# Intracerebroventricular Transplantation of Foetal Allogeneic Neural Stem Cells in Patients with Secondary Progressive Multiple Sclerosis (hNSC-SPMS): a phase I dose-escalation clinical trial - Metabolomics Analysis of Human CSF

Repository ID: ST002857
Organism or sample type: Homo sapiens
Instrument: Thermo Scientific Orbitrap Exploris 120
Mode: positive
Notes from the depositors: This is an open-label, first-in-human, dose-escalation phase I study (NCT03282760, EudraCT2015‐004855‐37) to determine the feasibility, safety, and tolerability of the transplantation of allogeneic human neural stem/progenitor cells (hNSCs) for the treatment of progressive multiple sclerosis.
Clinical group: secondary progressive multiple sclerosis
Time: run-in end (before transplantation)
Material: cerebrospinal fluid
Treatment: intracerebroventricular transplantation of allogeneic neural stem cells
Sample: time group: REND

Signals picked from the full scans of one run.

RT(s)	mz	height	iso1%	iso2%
169	819.574	9.2e4	-	-
169	711.129	6.0e4	48	-
170	716.230	2.6e5	68	44
170	635.130	1.9e5	49	30
170	807.069	1.9e5	-	-
170	225.043	9.7e4	-	-
170	795.069	3.0e5	112	-
170	239.237	1.5e5	-	-
170	234.132	1.1e5	-	-
170	781.189	9.3e4	-	-
170	727.123	8.8e4	74	39
170	713.107	6.6e4	-	-
170	828.560	6.0e4	90	-
170	358.244	5.4e4	-	-
170	814.688	5.2e4	-	-
170	773.074	6.3e5	-	-
170	774.075	5.1e5	70	29
170	785.147	3.3e5	62	40
170	140.068	2.5e5	-	-
170	808.077	1.9e5	53	-
170	905.080	1.5e5	65	71
170	783.068	1.5e5	74	-
170	353.266	9.9e4	-	-
170	780.191	7.2e4	-	-
170	820.077	7.2e4	-	-
170	427.246	6.5e4	-	-
170	254.645	6.1e4	-	-
170	425.288	5.4e5	19	-
170	768.118	1.1e5	74	58
170	782.190	8.1e4	38	-
170	841.568	5.2e4	-	-
170	776.233	5.1e4	-	-
171	124.087	5.9e5	-	-
171	113.071	4.7e5	-	-
171	356.285	2.3e5	-	-
171	350.326	1.8e5	-	-
171	771.070	1.4e5	-	-
171	769.560	9.9e4	-	-
171	651.125	7.6e4	-	-
171	815.553	7.6e4	63	-
